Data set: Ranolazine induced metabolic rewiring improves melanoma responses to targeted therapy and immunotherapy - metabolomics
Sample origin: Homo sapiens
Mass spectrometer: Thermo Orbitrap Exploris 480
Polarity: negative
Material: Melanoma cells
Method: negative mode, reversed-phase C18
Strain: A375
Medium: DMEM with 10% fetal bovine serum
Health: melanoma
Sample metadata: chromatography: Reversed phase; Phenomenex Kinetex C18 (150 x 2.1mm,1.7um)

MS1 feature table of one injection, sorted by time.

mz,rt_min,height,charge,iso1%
700.501,2.42,5.5e4,-,-
366.222,2.42,7.5e5,-,-
250.145,2.42,4.9e5,1,16
295.228,2.42,1.6e5,-,-
200.986,2.42,9.3e4,-,-
297.280,2.42,8.8e4,-,-
965.537,2.42,8.8e4,-,-
133.992,2.42,8.0e4,-,-
259.119,2.42,6.8e4,-,-
257.103,2.42,6.6e4,-,-
277.051,2.42,6.2e4,-,-
65.015,2.42,5.8e5,-,-
159.067,2.42,3.2e5,-,-
157.051,2.42,3.1e5,-,-
131.036,2.42,2.8e5,-,-
315.254,2.42,2.1e5,-,-
138.971,2.42,1.9e5,-,-
173.082,2.42,1.1e5,-,-
100.004,2.42,5.9e4,-,-
407.257,2.43,6.0e5,1,21
417.286,2.43,5.4e5,-,-
434.276,2.43,2.4e5,-,-
137.941,2.43,1.1e5,-,-
287.114,2.43,8.7e4,-,-
432.305,2.43,3.1e5,-,-
201.957,2.43,1.2e5,-,-
316.257,2.43,7.8e4,-,-
299.223,2.44,1.3e5,-,-
429.214,2.44,6.4e5,-,-
505.375,2.44,5.9e5,1,28
673.481,2.44,4.5e5,1,44
895.534,2.44,3.3e5,1,47
673.563,2.44,2.5e5,-,-
781.487,2.44,2.0e5,1,50
699.497,2.44,1.9e5,-,-
607.443,2.44,1.9e5,-,-
507.191,2.44,1.3e5,-,-
359.244,2.44,1.1e5,-,-
565.342,2.44,1.0e5,-,-
888.568,2.44,9.3e4,-,-
367.270,2.44,8.9e4,-,-
671.466,2.44,8.8e4,-,-
487.419,2.44,8.3e4,-,-
325.257,2.44,8.0e4,-,-
864.570,2.44,8.0e4,-,-
450.297,2.44,7.8e4,-,-
670.301,2.44,7.7e4,-,-
330.292,2.44,6.9e4,-,-
213.077,2.44,6.6e4,-,-
299.259,2.45,7.2e5,1,15
227.399,2.45,5.2e5,-,-
134.865,2.45,1.0e5,-,-
343.177,2.45,7.7e4,-,-
160.911,2.45,7.2e4,-,-
586.532,2.45,6.8e4,-,-
159.942,2.45,5.5e4,-,-
281.173,2.45,2.1e5,-,-
279.127,2.45,6.5e4,-,-
331.213,2.46,3.5e5,1,19
388.155,2.46,2.0e5,-,-
345.228,2.46,1.8e5,-,-
389.255,2.46,6.3e4,-,-
317.197,2.46,4.8e5,-,-
89.723,2.46,1.1e5,-,-
101.061,2.46,8.4e4,-,-
86.025,2.46,5.6e4,-,-
303.181,2.47,6.7e5,1,16
463.291,2.47,1.1e5,-,-
439.247,2.47,9.2e4,-,-
557.333,2.47,8.8e4,-,-
415.270,2.47,6.9e4,-,-
344.170,2.47,5.8e4,-,-
227.402,2.47,3.0e5,-,-
425.327,2.47,1.1e5,-,-
403.270,2.47,9.8e4,-,-
798.537,2.47,6.9e4,-,-
285.207,2.47,5.3e4,-,-
289.166,2.48,7.4e5,1,13
845.518,2.48,1.5e5,1,49
129.092,2.48,1.3e5,-,-
381.260,2.48,8.8e4,-,-
128.010,2.48,4.9e5,-,-
593.373,2.48,4.6e5,-,-
180.034,2.48,4.0e5,-,-
173.046,2.48,2.9e5,-,-
92.614,2.48,2.5e5,-,-
97.328,2.48,1.9e5,-,-
143.991,2.48,1.7e5,-,-
71.014,2.48,1.6e5,-,-
408.269,2.48,1.4e5,-,-
474.347,2.48,1.1e5,-,-
501.366,2.48,1.1e5,-,-
201.958,2.48,1.1e5,-,-
92.725,2.48,1.0e5,-,-
778.559,2.48,9.6e4,-,-
539.326,2.48,9.3e4,-,-
427.306,2.48,8.2e4,-,-
377.273,2.48,8.0e4,-,-
368.219,2.48,8.0e4,-,-
126.965,2.48,7.8e4,-,-
449.276,2.48,6.9e4,-,-
554.289,2.48,6.7e4,-,-
149.995,2.48,6.5e4,-,-
761.535,2.48,6.4e4,-,-
512.290,2.48,6.2e4,-,-
413.231,2.48,5.8e4,-,-
74.025,2.48,5.7e4,-,-
404.328,2.48,5.6e4,-,-
412.172,2.48,5.5e4,-,-
466.266,2.48,5.5e4,-,-
432.341,2.49,5.3e4,-,-
223.020,2.49,5.3e4,-,-
275.150,2.49,6.4e5,-,-
329.288,2.49,3.1e5,-,-
611.384,2.49,2.5e5,-,-
426.189,2.49,2.1e5,-,-
669.298,2.49,1.5e5,-,-
599.508,2.49,1.2e5,-,-
398.258,2.49,9.3e4,-,-
521.387,2.49,8.8e4,-,-
311.259,2.49,8.6e4,-,-
647.466,2.49,8.6e4,-,-
536.406,2.49,8.6e4,-,-
86.173,2.49,8.0e4,-,-
84.009,2.49,7.5e4,-,-
393.286,2.49,6.8e4,-,-
409.262,2.49,6.8e4,-,-
138.020,2.49,6.5e4,-,-
759.503,2.49,6.4e4,-,-
581.371,2.49,6.2e4,-,-
737.496,2.49,6.2e4,-,-
344.271,2.49,6.0e4,-,-
213.150,2.49,5.7e4,-,-
269.212,2.50,5.4e5,1,17
225.186,2.50,3.4e5,-,-
369.301,2.50,2.7e5,1,27
341.270,2.50,2.5e5,-,-
299.202,2.50,9.4e4,-,-
790.530,2.50,8.1e4,-,-
387.294,2.50,7.8e4,-,-
229.108,2.50,6.4e4,-,-
864.571,2.50,6.1e4,-,-
243.087,2.50,6.0e4,-,-
555.482,2.50,1.3e5,-,-
365.226,2.50,5.3e4,-,-
393.312,2.50,5.3e4,-,-
135.945,2.51,2.2e5,-,-
429.286,2.51,2.0e5,-,-
219.175,2.51,1.3e5,-,-
171.067,2.51,8.1e4,-,-
145.052,2.51,5.7e5,-,-
65.015,2.51,4.9e5,-,-
361.260,2.51,2.8e5,-,-
157.051,2.51,2.7e5,-,-
867.539,2.51,1.1e5,-,-
143.035,2.51,7.4e4,-,-
158.912,2.51,7.3e4,-,-
69.009,2.51,6.6e4,-,-
261.134,2.51,6.1e5,-,-
535.403,2.51,1.6e5,-,-
736.493,2.51,1.1e5,-,-
389.335,2.51,1.1e5,-,-
645.450,2.51,1.0e5,-,-
365.247,2.51,6.9e4,-,-
821.647,2.51,5.8e4,-,-
271.228,2.52,4.6e5,-,-
248.080,2.52,1.6e5,-,-
97.328,2.52,1.5e5,-,-
95.504,2.52,9.6e4,-,-
330.292,2.52,8.4e4,-,-
487.268,2.52,7.4e4,-,-
495.318,2.52,7.1e4,-,-
277.184,2.52,6.4e4,-,-
158.127,2.52,6.0e4,-,-
247.119,2.54,2.2e5,-,-
99.020,2.54,6.6e4,-,-
538.387,2.54,6.5e4,-,-
897.550,2.54,6.2e5,-,-
171.139,2.54,1.8e5,-,-
301.217,2.54,1.5e5,-,-
367.271,2.54,7.0e4,-,-
99.009,2.54,6.0e4,-,-
366.218,2.55,1.6e5,-,-
97.328,2.55,1.4e5,-,-
437.291,2.55,1.2e5,-,-
590.267,2.55,8.7e4,-,-
96.838,2.55,5.5e4,-,-
614.358,2.55,3.6e5,-,-
239.060,2.55,2.9e5,-,-
399.252,2.55,1.9e5,-,-
187.061,2.55,1.3e5,-,-
223.028,2.55,1.1e5,-,-
766.531,2.55,8.8e4,-,-
215.051,2.55,7.8e4,-,-
241.108,2.55,7.4e4,-,-
450.297,2.55,7.2e4,-,-
481.302,2.55,7.0e4,-,-
413.247,2.55,6.8e4,-,-
242.176,2.55,6.6e4,-,-
670.300,2.55,6.6e4,-,-
